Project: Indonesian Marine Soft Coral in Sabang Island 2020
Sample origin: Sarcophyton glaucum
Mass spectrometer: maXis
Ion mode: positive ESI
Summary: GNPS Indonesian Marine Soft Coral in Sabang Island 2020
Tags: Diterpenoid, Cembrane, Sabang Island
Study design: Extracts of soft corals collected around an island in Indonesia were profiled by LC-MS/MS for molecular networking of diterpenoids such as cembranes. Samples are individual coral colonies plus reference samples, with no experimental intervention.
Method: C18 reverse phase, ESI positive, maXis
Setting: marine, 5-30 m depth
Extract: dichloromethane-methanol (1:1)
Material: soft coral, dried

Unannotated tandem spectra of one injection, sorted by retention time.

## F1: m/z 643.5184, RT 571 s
- large, >20%: 262.2383, 280.2502, 355.2145, 500.4795, 501.4836, 518.4910, 519.4943, 641.4507
- medium, 5-20%: 263.2405, 264.2527, 339.1804, 341.1993, 354.2029, 355.1801, 356.2188, 357.1927, 385.2277, 502.4943, 520.5021, 640.4523
- small, <5%: 281.2525, 353.1964

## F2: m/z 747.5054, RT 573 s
- large, >20%: 184.0514, 747.5052
- medium, 5-20%: 491.2575, 497.3051
- small, <5%: 124.9723, 185.0548, 313.2606, 353.2959, 428.3671, 492.2615, 498.3091, 603.5309, 744.5911, 745.5916

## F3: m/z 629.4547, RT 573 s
- large, >20%: 107.0543, 325.2023, 326.2054, 626.5318, 627.4459, 627.5359, 629.4551
- medium, 5-20%: 121.0729, 131.0573, 133.0733, 145.0765, 159.0934, 161.1080, 171.0951, 173.1088, 269.2131, 311.2090, 327.2180, 341.1989, 342.2013, 357.1941, 626.4395

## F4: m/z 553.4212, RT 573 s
- large, >20%: 325.2024, 326.2050, 550.6256, 551.4048, 551.6277, 553.4194
- medium, 5-20%: 95.0514, 107.0540, 133.0739, 135.0537, 145.0742, 147.0929, 149.1056, 157.0768, 159.0942, 173.1102, 183.0948, 191.1247, 197.1110, 296.3199, 550.4489, 551.4524

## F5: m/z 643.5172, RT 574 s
- large, >20%: 262.2379, 280.2484, 355.1792, 500.4794, 501.4826, 502.4943, 518.4895, 519.4916, 520.5029, 640.4458, 641.4472
- medium, 5-20%: 263.2407, 264.2520, 281.2528, 339.1806, 341.1968, 353.1989, 354.2032, 356.1819, 357.1915, 503.4991, 521.5082

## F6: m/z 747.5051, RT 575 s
- large, >20%: 184.0516, 747.5048
- medium, 5-20%: 491.2577, 497.3047
- small, <5%: 124.9714, 185.0544, 239.2191, 313.2617, 428.3654, 475.3201, 492.2593, 498.3081, 499.3112, 603.5336, 744.5892, 745.5914

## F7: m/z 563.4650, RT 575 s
- large, >20%: 215.1607, 307.2128, 313.2616, 314.2649
- medium, 5-20%: 95.0538, 121.0726, 135.0899, 149.1061, 159.0913, 205.1760, 233.1723, 545.4514, 561.4424
- small, <5%: 93.0371, 107.0546, 109.0704, 123.0884, 133.0737, 147.0920, 239.2194, 257.2327, 431.3394

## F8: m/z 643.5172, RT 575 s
- large, >20%: 262.2366, 264.2525, 280.2497, 500.4790, 501.4813, 502.4945, 518.4891, 519.4933, 520.5045, 641.4265, 641.4659
- medium, 5-20%: 263.2401, 281.2512, 339.1808, 341.1974, 355.1779, 356.1871, 357.1917, 503.5004, 521.5073, 580.4407, 640.4646

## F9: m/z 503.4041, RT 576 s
- large, >20%: 503.4022
- medium, 5-20%: 109.0715, 123.0519, 137.0693, 177.0675, 247.1544, 249.1680, 501.3877
- small, <5%: 83.0505, 91.0198, 93.0356, 95.0542, 105.0386, 119.0560, 149.0697, 159.0954, 201.1443, 227.1237, 231.1566, 361.2661, 485.3271, 500.3682

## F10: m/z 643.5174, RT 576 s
- large, >20%: 262.2379, 264.2538, 280.2489, 500.4796, 501.4832, 502.4929, 518.4904, 519.4938, 520.5049, 641.4309, 641.4645
- medium, 5-20%: 263.2408, 265.2578, 281.2527, 339.1812, 341.1975, 355.1774, 356.1848, 357.1927, 503.4980, 521.5092, 640.4623

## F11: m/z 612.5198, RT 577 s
- large, >20%: 609.4479, 610.4510, 612.5193
- medium, 5-20%: 84.9941, 297.1928, 353.1968, 355.1761, 357.1958
- small, <5%: 145.0757, 195.1525, 298.1960, 341.1990, 353.1627, 354.2003, 357.2410, 359.2108, 513.3886, 595.4383

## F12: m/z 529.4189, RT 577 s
- large, >20%: 527.4043, 529.4185
- medium, 5-20%: 526.3931
- small, <5%: 107.0528, 121.0739, 123.0853, 131.0559, 133.0732, 145.0756, 147.0910, 171.0922, 187.1255, 197.1116, 201.1045, 211.1257, 253.1801, 267.1961, 270.2081, 271.2116, 276.2475, 445.3311, 527.2943

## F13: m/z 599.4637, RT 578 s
- large, >20%: 597.4453, 599.4636
- medium, 5-20%: 341.1981, 596.4357
- small, <5%: 93.0384, 133.0735, 147.0909, 157.0763, 159.0932, 171.0931, 185.1113, 211.1283, 267.1942, 323.1859, 325.2028, 340.1905, 342.2029, 343.2132, 345.2322, 581.4532, 582.4545, 596.5533

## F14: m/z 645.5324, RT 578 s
- large, >20%: 262.2375, 264.2531, 280.2495, 500.4782, 502.4946, 503.4983, 518.4895, 520.5045, 521.5100, 643.4348
- medium, 5-20%: 263.2413, 265.2547, 281.2516, 501.4824, 519.4940, 642.4572
- small, <5%: 109.0705, 283.1541, 339.1808, 341.1991, 504.4955, 522.5159

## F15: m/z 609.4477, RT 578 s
- large, >20%: 609.4472
- medium, 5-20%: 84.9940, 297.1908, 353.1612, 353.1983, 355.1779, 607.4319
- small, <5%: 95.0541, 161.0712, 171.0935, 195.1537, 310.2138, 321.2314, 323.1885, 325.2035, 339.1868, 341.1976, 355.2158, 357.1909, 357.2262, 513.3928, 606.4788

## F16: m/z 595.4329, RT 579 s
- large, >20%: 593.4171, 595.4329
- medium, 5-20%: 337.1675, 339.1809, 341.2003, 343.2133
- small, <5%: 107.0547, 147.0908, 157.0751, 159.0925, 325.2015, 338.1685, 340.1835, 342.2019, 355.1799, 579.4340, 592.4374, 593.5475

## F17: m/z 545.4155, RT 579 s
- large, >20%: 457.3235, 543.3985, 545.4140
- medium, 5-20%: 288.2554, 458.3282, 483.3408, 485.3554, 527.4025
- small, <5%: 105.0382, 121.0707, 203.0849, 273.1703, 359.2076, 403.3125, 405.2913, 429.3326, 443.3096, 445.3268, 459.3398, 484.3484, 528.4056, 542.4149

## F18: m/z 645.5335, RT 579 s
- large, >20%: 262.2374, 264.2530, 280.2487, 356.1857, 500.4793, 501.4814, 502.4944, 503.4995, 518.4899, 520.5055, 521.5090, 643.4416
- medium, 5-20%: 135.0896, 256.2472, 263.2422, 265.2570, 281.2532, 357.1901, 504.5042, 519.4939, 522.5159, 642.4622

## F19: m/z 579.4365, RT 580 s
- large, >20%: 325.2027, 577.4243, 579.4366
- medium, 5-20%: 107.0541, 133.0736, 147.0919, 149.1061, 159.0936, 173.1092, 175.1260, 267.1918, 293.1924, 323.1895, 326.2053, 576.4276
- small, <5%: 93.0382, 109.0708, 123.0905, 143.0592, 145.0749, 213.1412, 225.1446

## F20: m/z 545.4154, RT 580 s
- large, >20%: 457.3238, 543.4017, 545.4145
- medium, 5-20%: 203.0843, 288.2568, 458.3243, 459.3318, 483.3348, 527.4028
- small, <5%: 133.0739, 149.1057, 159.0934, 377.2921, 401.2914, 403.3067, 405.2876, 429.3311, 433.3215, 485.3495, 487.3619, 499.3861, 525.3795

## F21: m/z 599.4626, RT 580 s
- large, >20%: 597.4476, 599.4609
- medium, 5-20%: 341.1979, 343.2141, 596.4375
- small, <5%: 107.0544, 119.0559, 133.0739, 145.0772, 171.0952, 227.1614, 289.1653, 342.1984, 344.2180, 425.2579, 581.4529

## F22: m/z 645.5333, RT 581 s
- large, >20%: 262.2371, 264.2529, 280.2493, 356.1856, 500.4782, 502.4946, 503.4978, 518.4890, 520.5055, 521.5080
- medium, 5-20%: 121.0723, 193.0986, 256.2480, 265.2558, 281.2522, 357.1902, 501.4820, 504.4995, 519.4923, 522.5139, 642.4636, 643.4374

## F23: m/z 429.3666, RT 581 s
- large, >20%: 165.0673
- medium, 5-20%: 137.0692, 149.0706, 163.0872, 166.0714, 175.0879, 177.0679, 187.0895, 191.0854, 205.1031, 219.1191, 429.3650
- small, <5%: 135.0526, 159.0929, 173.1104, 177.1048, 201.1086, 204.0932, 233.1370, 289.2018, 401.3363, 427.2982

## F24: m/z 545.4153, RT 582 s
- large, >20%: 217.1007, 345.1951, 543.4033, 545.4127
- medium, 5-20%: 97.0320, 147.0910, 159.0925, 273.1674, 288.2515, 401.2935, 403.3074, 415.3116, 443.3087, 457.3193, 485.3533, 486.3596, 499.3683, 527.3969
- small, <5%: 109.0698, 458.3255, 459.3362, 483.3403

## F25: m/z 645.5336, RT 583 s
- large, >20%: 264.2531, 280.2495, 356.1856, 500.4775, 502.4950, 503.4980, 518.4891, 520.5056, 521.5090
- medium, 5-20%: 135.0904, 193.0977, 256.2466, 262.2381, 265.2567, 281.2522, 357.1893, 501.4832, 504.5019, 519.4926, 522.5119, 642.4664, 643.4783

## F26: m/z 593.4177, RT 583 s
- large, >20%: 337.1665, 593.4163
- medium, 5-20%: 133.0740, 325.2017, 338.1693, 339.1805, 340.1857, 341.1988, 579.4374, 590.4548, 591.4194, 591.4567
- small, <5%: 95.0530, 107.0544, 119.0567, 147.0900, 149.0699, 159.0918, 161.1095, 171.0929, 173.1074, 323.1842

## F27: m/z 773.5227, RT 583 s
- large, >20%: 184.0512, 773.5214
- medium, 5-20%: 185.0582, 355.0638, 497.3036, 517.2752, 672.4453, 770.5777, 771.5854
- small, <5%: 121.0727, 284.9957, 297.0677, 299.0466, 359.0163, 371.0880, 371.1767, 496.2082, 498.3057, 673.4419, 755.5051, 756.5337, 770.5151

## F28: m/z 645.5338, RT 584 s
- large, >20%: 264.2537, 280.2495, 500.4796, 502.4945, 503.4979, 518.4917, 520.5052, 521.5093
- medium, 5-20%: 121.0711, 256.2484, 262.2373, 265.2563, 281.2526, 356.1854, 501.4807, 504.5004, 519.4928, 522.5110, 627.5214, 642.4691, 643.4826
- small, <5%: 95.0535

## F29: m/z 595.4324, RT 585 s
- large, >20%: 595.4326
- medium, 5-20%: 339.1829, 593.4169
- small, <5%: 107.0550, 121.0725, 145.0768, 157.0760, 283.1541, 323.1878, 325.1980, 337.1663, 340.1855, 341.1971, 342.1999, 343.2105, 499.3699, 551.4050, 552.4128, 565.4242, 579.4383, 592.4512, 592.5316

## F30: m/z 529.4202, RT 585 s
- large, >20%: 527.4058, 529.4188
- medium, 5-20%: 513.3906, 526.3946
- small, <5%: 95.0525, 121.0705, 125.0690, 129.0439, 133.0768, 187.0919, 190.1477, 247.0743, 270.2071, 274.2385, 301.2070, 403.3149, 414.3282, 425.2942, 471.3759, 483.3773, 487.3993, 527.3287
